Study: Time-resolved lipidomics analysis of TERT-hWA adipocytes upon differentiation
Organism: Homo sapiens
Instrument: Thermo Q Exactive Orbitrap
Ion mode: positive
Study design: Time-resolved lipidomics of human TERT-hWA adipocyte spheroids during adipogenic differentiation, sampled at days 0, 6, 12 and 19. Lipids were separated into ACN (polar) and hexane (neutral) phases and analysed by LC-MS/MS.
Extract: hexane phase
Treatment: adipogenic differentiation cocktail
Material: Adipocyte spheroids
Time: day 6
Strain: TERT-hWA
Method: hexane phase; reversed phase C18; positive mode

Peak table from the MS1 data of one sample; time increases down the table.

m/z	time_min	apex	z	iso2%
562.5207	26.88	8.0e4	-	-
391.2583	26.88	7.2e4	-	-
370.1290	26.92	1.8e5	-	-
476.4190	26.92	7.4e4	-	-
563.3707	26.92	7.1e4	-	-
257.2114	26.92	5.9e4	-	-
303.9852	26.92	5.7e4	-	-
276.2619	26.92	5.2e4	-	-
483.4094	26.96	1.5e5	-	-
402.8249	26.96	9.4e4	-	-
498.4006	26.96	6.9e4	-	-
774.2742	26.96	6.5e4	-	-
300.2170	26.96	5.8e4	-	-
344.0351	26.96	4.7e4	-	-
615.4882	27.01	8.8e4	-	-
613.1839	27.01	7.5e4	-	-
832.2418	27.01	6.8e4	-	-
538.8007	27.01	6.2e4	-	-
338.3419	27.01	5.6e4	-	-
363.3109	27.01	5.3e4	-	-
341.2677	27.01	5.1e4	-	-
284.2222	27.01	4.9e4	-	-
529.4620	27.01	4.5e4	-	-
257.1903	27.05	1.5e5	-	-
251.2006	27.05	1.3e5	-	-
392.2289	27.05	8.3e4	-	-
272.2225	27.05	6.2e4	-	-
315.1500	27.10	8.9e4	-	-
268.1991	27.10	5.5e4	-	-
329.1949	27.10	5.3e4	-	-
333.3001	27.14	1.3e5	-	-
297.1689	27.14	8.6e4	-	-
298.2459	27.14	7.3e4	-	-
638.6569	27.14	6.9e4	-	-
258.1705	27.14	6.0e4	-	-
287.1476	27.14	5.5e4	-	-
360.2015	27.14	4.8e4	-	-
688.5217	27.14	4.8e4	-	-
688.2013	27.14	4.7e4	-	-
614.4846	27.19	2.2e5	-	-
335.2215	27.19	1.5e5	-	-
450.3585	27.19	1.3e5	-	-
371.1015	27.19	6.8e4	-	-
300.1810	27.19	6.2e4	-	-
391.3113	27.19	6.2e4	-	-
330.9003	27.23	1.9e5	-	-
283.1156	27.23	1.2e5	-	-
368.2925	27.23	8.0e4	-	-
493.4451	27.23	7.9e4	-	-
267.2687	27.23	5.7e4	-	-
273.1391	27.23	5.3e4	-	-
329.2107	27.23	5.1e4	-	-
331.2028	27.27	2.6e5	-	-
279.2321	27.27	1.5e5	-	-
571.4618	27.27	1.2e5	-	-
269.1749	27.27	1.1e5	-	-
338.2322	27.27	9.0e4	-	-
316.1755	27.27	8.0e4	-	-
407.2796	27.27	7.6e4	-	-
271.2272	27.27	7.4e4	-	-
326.2544	27.27	6.4e4	-	-
256.1625	27.27	5.3e4	-	-
306.3006	27.32	2.6e5	-	-
252.9976	27.32	1.8e5	-	-
289.9319	27.32	1.3e5	-	-
297.1314	27.32	1.2e5	-	-
320.8716	27.32	1.0e5	-	-
463.1318	27.32	6.7e4	-	-
264.9101	27.32	6.5e4	-	-
384.3472	27.32	6.3e4	-	-
291.8717	27.32	6.1e4	-	-
310.2006	27.32	6.0e4	-	-
460.3064	27.32	5.4e4	-	-
328.0818	27.36	2.6e5	-	-
291.2532	27.36	2.3e5	-	-
492.4420	27.36	2.3e5	-	-
475.4156	27.36	2.1e5	-	-
262.9130	27.36	2.0e5	-	-
313.2739	27.36	1.2e5	-	-
252.1890	27.36	1.0e5	-	-
367.1733	27.36	9.4e4	-	-
317.3054	27.36	9.2e4	-	-
538.1641	27.36	8.1e4	-	-
321.2408	27.36	7.8e4	-	-
387.1361	27.36	7.3e4	-	-
462.1472	27.36	6.5e4	-	-
405.2641	27.36	6.1e4	-	-
278.1602	27.36	5.4e4	-	-
415.8779	27.36	5.3e4	-	-
297.2057	27.36	5.3e4	-	-
251.0005	27.41	2.2e5	-	-
644.4954	27.41	1.1e5	-	-
415.3167	27.41	4.9e4	-	-
356.2795	27.45	1.5e5	-	-
428.1993	27.45	1.4e5	-	-
332.9994	27.45	1.1e5	-	-
377.2691	27.45	7.9e4	-	-
353.2302	27.45	6.2e4	-	-
307.1521	27.45	5.7e4	-	-
400.2491	27.45	5.5e4	-	-
322.2956	27.45	5.2e4	-	-
420.9687	27.45	5.0e4	-	-
540.4479	27.49	2.2e5	-	-
251.1637	27.49	1.1e5	-	-
343.1733	27.49	1.1e5	-	-
302.1965	27.49	1.1e5	-	-
520.4374	27.49	6.3e4	-	-
391.2640	27.49	5.3e4	-	-
257.2114	27.49	5.2e4	-	-
369.2264	27.49	4.9e4	-	-
388.8595	27.54	7.6e4	-	-
761.2215	27.54	7.1e4	-	-
332.8402	27.54	6.6e4	-	-
339.1785	27.54	6.0e4	-	-
628.1940	27.54	5.8e4	-	-
524.3962	27.54	5.1e4	-	-
641.8386	27.54	4.9e4	-	-
411.1728	27.58	1.4e5	-	-
255.1958	27.58	1.1e5	-	-
257.1749	27.63	7.1e4	-	-
334.2952	27.63	6.0e4	-	-
311.2948	27.63	5.7e4	-	-
616.8163	27.67	5.8e4	-	-
281.8429	27.67	5.1e4	-	-
272.1860	27.72	2.3e5	-	-
338.2691	27.72	1.3e5	-	-
253.2164	27.72	9.5e4	-	-
299.2584	27.72	8.5e4	-	-
330.1702	27.72	8.3e4	-	-
355.1734	27.72	6.5e4	-	-
353.1942	27.72	6.1e4	-	-
322.2228	27.72	5.2e4	-	-
323.1822	27.72	5.0e4	-	-
272.2588	27.72	4.6e4	-	-
347.8905	27.76	8.2e4	-	-
316.2121	27.76	5.7e4	-	-
281.0999	27.76	5.6e4	-	-
281.2109	27.76	5.5e4	-	-
256.1625	27.76	5.3e4	-	-
292.1758	27.76	5.2e4	-	-
586.4535	27.76	5.1e4	-	-
346.0321	27.76	5.0e4	-	-
267.2687	27.76	4.7e4	-	-
318.1914	27.80	2.1e5	-	-
702.5372	27.80	6.8e4	-	-
330.2641	27.80	6.4e4	-	-
319.2846	27.80	6.3e4	-	-
364.2571	27.80	5.7e4	-	-
481.2846	27.80	5.7e4	-	-
286.1653	27.80	5.6e4	-	-
291.1569	27.80	5.1e4	-	-
281.2477	27.85	1.2e5	-	-
268.1757	27.85	7.4e4	-	-
300.1810	27.85	6.9e4	-	-
334.8373	27.85	6.4e4	3	-
280.1756	27.85	6.0e4	-	-
367.2103	27.85	5.7e4	-	-
329.2107	27.85	4.7e4	-	-
309.2275	27.89	1.3e5	-	-
362.2273	27.89	7.3e4	-	-
309.2839	27.89	6.7e4	-	-
418.2441	27.89	6.1e4	-	-
666.6880	27.89	5.9e4	-	-
330.1913	27.89	4.9e4	-	-
334.1863	27.94	1.5e5	-	-
285.1693	27.94	7.6e4	-	-
322.8687	27.94	6.5e4	-	-
386.9190	27.94	6.4e4	-	-
344.0352	27.94	5.5e4	-	-
289.2740	27.98	2.7e5	-	-
546.3437	27.98	1.5e5	-	-
265.1802	27.98	1.3e5	-	-
285.9649	27.98	1.1e5	-	-
400.2976	27.98	8.8e4	-	-
364.2336	27.98	8.4e4	-	-
357.9194	27.98	6.8e4	-	-
352.2340	27.98	6.4e4	-	-
315.2534	28.02	1.6e5	-	-
304.1758	28.02	1.3e5	-	-
352.2483	28.02	1.2e5	-	-
277.1418	28.02	1.1e5	-	-
290.9527	28.02	7.6e4	-	-
293.2100	28.02	7.5e4	-	-
297.2792	28.02	7.1e4	-	-
659.5144	28.02	5.9e4	-	-
338.3422	28.02	5.7e4	-	-
322.2956	28.02	5.7e4	-	-
454.2936	28.02	5.1e4	-	-
380.2800	28.07	1.5e5	-	-
374.3270	28.07	6.7e4	-	-
297.2056	28.07	5.9e4	-	-
374.2176	28.07	5.3e4	-	-
363.9303	28.07	4.7e4	-	-
290.1602	28.11	1.2e5	-	-
288.2536	28.11	4.8e4	-	-
285.1313	28.16	1.7e5	-	-
524.8347	28.16	6.1e4	-	-
290.2774	28.16	5.7e4	-	-
336.2021	28.20	1.3e5	-	-
670.8384	28.20	5.0e4	-	-
363.3113	28.20	4.9e4	-	-
272.2587	28.20	4.5e4	-	-
751.5632	28.20	4.3e4	-	-
493.4091	28.24	2.1e5	-	-
301.9007	28.24	1.2e5	-	-
288.2254	28.24	9.1e4	-	-
555.1774	28.24	5.6e4	-	-
586.4535	28.24	4.9e4	-	-
479.3936	28.29	1.1e5	-	-
378.3215	28.29	6.1e4	-	-
285.2062	28.29	5.5e4	-	-
364.1757	28.29	5.2e4	-	-
283.1755	28.33	7.4e4	-	-
332.8972	28.33	6.7e4	-	-
460.3065	28.33	5.4e4	-	-
307.1522	28.33	4.3e4	-	-
265.2166	28.38	1.9e5	-	-
256.1550	28.38	5.3e4	-	-
287.1476	28.38	4.5e4	-	-
255.2321	28.42	1.8e5	-	-
262.1653	28.42	1.2e5	-	-
326.2690	28.42	9.8e4	-	-
283.1903	28.42	8.2e4	-	-
381.3412	28.42	6.9e4	-	-
498.4009	28.42	6.3e4	-	-
301.9884	28.42	6.3e4	-	-
278.1603	28.42	6.0e4	-	-
291.1568	28.42	5.7e4	-	-
400.2490	28.42	5.3e4	-	-
478.9274	28.42	5.1e4	-	-
429.8441	28.42	4.9e4	-	-
369.2977	28.42	4.7e4	-	-
303.9852	28.47	7.1e4	-	-
268.1992	28.47	6.0e4	-	-
419.3525	28.47	5.7e4	-	-
833.2427	28.47	5.0e4	-	-
371.8851	28.51	4.8e4	-	-
414.3135	28.55	1.6e5	-	-
260.1497	28.55	1.1e5	-	-
295.2270	28.55	1.1e5	-	-
409.9181	28.55	5.6e4	-	-
364.2570	28.55	5.4e4	-	-
456.8474	28.60	8.1e4	-	-
355.2818	28.60	6.7e4	-	-
360.2377	28.60	5.9e4	-	-
520.4373	28.60	5.2e4	-	-
288.2172	28.64	6.1e4	-	-
560.4237	28.64	5.3e4	-	-
408.3325	28.64	4.6e4	-	-
470.2464	28.69	1.2e5	-	-
320.2071	28.69	1.0e5	-	-
277.1782	28.69	7.1e4	-	-
284.3315	28.69	5.8e4	-	-
310.2006	28.69	5.5e4	-	-
285.2427	28.73	8.2e4	-	-
276.2620	28.73	5.3e4	-	-
709.8263	28.73	4.5e4	-	-
332.2067	28.78	1.3e5	-	-
348.2022	28.78	6.5e4	-	-
555.1774	28.78	5.3e4	-	-
280.1756	28.78	5.0e4	-	-
400.2335	28.82	1.0e5	-	-
359.8593	28.82	8.0e4	-	-
538.8006	28.82	5.5e4	-	-
323.1824	28.82	5.4e4	-	-
272.2588	28.82	5.2e4	-	-
273.1391	28.82	5.1e4	-	-
374.2176	28.82	5.0e4	-	-
363.3110	28.82	4.9e4	-	-
429.3193	28.82	4.9e4	-	-
293.1962	28.86	9.7e4	-	-
322.2229	28.86	5.1e4	-	-
646.4600	28.91	7.2e4	-	-
462.1472	28.91	5.9e4	-	-
389.1124	28.91	5.2e4	-	-
456.2302	28.95	7.6e4	-	-
536.8036	28.95	7.2e4	-	-
269.0747	28.95	6.2e4	-	-
325.2925	28.95	6.0e4	-	-
281.0999	28.95	5.1e4	-	-
305.1720	28.95	5.0e4	-	-
389.2687	28.95	4.8e4	-	-
294.1551	29.00	1.9e5	-	-
288.1807	29.00	1.1e5	-	-
397.1841	29.00	9.8e4	-	-
320.2436	29.00	7.8e4	-	-
276.2175	29.00	6.7e4	-	-
585.4770	29.00	5.8e4	-	-
405.2640	29.00	5.1e4	-	-
628.1941	29.00	5.1e4	-	-
751.5629	29.04	5.2e4	-	-
332.8401	29.04	5.2e4	-	-
311.2948	29.04	5.2e4	-	-
346.0319	29.04	5.0e4	-	-
257.2113	29.08	5.2e4	-	-
352.3062	29.13	1.3e5	-	-
286.1652	29.13	5.2e4	-	-
400.8281	29.17	9.2e4	-	-
292.1758	29.17	6.1e4	-	-
468.8727	29.17	5.3e4	-	-
299.1851	29.17	5.2e4	-	-
371.8851	29.17	4.7e4	-	-
286.2743	29.17	4.6e4	-	-
295.1520	29.22	1.2e5	-	-
362.2166	29.22	1.2e5	-	-
453.3985	29.22	9.6e4	-	-
327.3820	29.22	6.5e4	-	-
272.2225	29.22	5.8e4	-	-
334.2952	29.26	6.1e4	-	-
281.2110	29.26	5.1e4	-	-
329.2110	29.26	4.6e4	-	-
326.2545	29.31	6.8e4	-	-
279.1945	29.31	5.9e4	-	-
659.5140	29.31	4.8e4	-	-
272.1496	29.35	1.6e5	-	-
314.1963	29.35	1.4e5	-	-
344.2280	29.35	1.2e5	-	-
295.1900	29.35	6.5e4	-	-
601.4720	29.35	6.3e4	-	-
284.3315	29.35	5.9e4	-	-
493.8947	29.35	5.7e4	-	-
399.3476	29.35	5.5e4	-	-
251.1264	29.44	1.3e5	-	-
271.1532	29.44	1.1e5	-	-
253.1207	29.44	4.9e4	-	-
301.9884	29.48	6.0e4	-	-
268.1992	29.48	5.7e4	-	-
253.1801	29.53	1.6e5	-	-
367.2104	29.53	5.2e4	-	-
353.1575	29.57	8.5e4	-	-
456.2304	29.57	5.9e4	-	-
290.9526	29.57	5.8e4	-	-
310.2004	29.57	5.6e4	-	-
256.2638	29.61	1.2e5	-	-
427.8472	29.61	8.0e4	-	-
586.4537	29.61	5.4e4	-	-
694.8327	29.61	5.3e4	-	-
774.2739	29.66	5.3e4	-	-
353.2303	29.70	5.8e4	-	-
344.2068	29.70	5.1e4	-	-
330.2196	29.75	2.7e5	-	-
441.2107	29.75	6.7e4	-	-
316.2121	29.75	5.6e4	-	-
273.1390	29.75	5.4e4	-	-
520.4372	29.75	5.2e4	-	-
330.2641	29.75	4.9e4	-	-
418.2440	29.75	4.9e4	-	-
287.9619	29.79	1.1e5	-	-
585.4500	29.79	6.6e4	-	-
256.1548	29.79	4.9e4	-	-
592.8218	29.79	4.8e4	-	-
260.1860	29.84	1.5e5	-	-
384.2082	29.84	1.4e5	-	-
628.5002	29.84	1.1e5	-	-
309.1313	29.84	1.0e5	-	-
265.1050	29.84	7.1e4	-	-
366.2643	29.88	1.3e5	-	-
325.1995	29.88	9.8e4	-	-
303.2897	29.88	9.0e4	-	-
301.1636	29.88	7.1e4	-	-
339.1784	29.88	6.8e4	-	-
305.2525	29.92	1.2e5	-	-
646.4599	29.92	6.3e4	-	-
478.9275	29.92	6.0e4	-	-
386.9190	29.92	5.3e4	-	-
360.2376	29.92	5.1e4	-	-
497.4250	29.97	8.6e4	-	-
278.1318	29.97	8.3e4	-	-
555.4664	29.97	6.3e4	-	-
280.1756	29.97	4.9e4	-	-
339.1419	30.01	1.3e5	-	-
376.2334	30.01	9.4e4	-	-
274.1886	30.01	8.6e4	-	-
352.2338	30.01	7.3e4	-	-
702.5370	30.01	7.1e4	-	-
524.3961	30.01	6.6e4	-	-
628.1940	30.01	5.8e4	-	-
283.1524	30.06	1.5e5	-	-
274.1651	30.06	1.5e5	-	-
257.0999	30.06	8.8e4	-	-
409.3726	30.06	8.7e4	-	-
305.1722	30.06	6.7e4	-	-
404.2074	30.06	5.9e4	-	-
524.8347	30.06	5.7e4	-	-
341.1576	30.10	1.7e5	-	-
381.1890	30.10	9.9e4	-	-
402.3581	30.10	6.7e4	-	-
321.2058	30.14	7.1e4	-	-
425.9070	30.14	6.8e4	-	-
477.3332	30.14	6.0e4	-	-
323.1823	30.14	5.9e4	-	-
329.2108	30.14	5.4e4	-	-
429.2617	30.19	1.3e5	-	-
480.1587	30.19	7.3e4	-	-
416.3743	30.19	6.0e4	-	-
738.8258	30.19	5.7e4	-	-
377.3268	30.23	7.7e4	-	-
276.1447	30.23	6.7e4	-	-
326.2544	30.23	6.3e4	-	-
272.2589	30.23	6.1e4	-	-
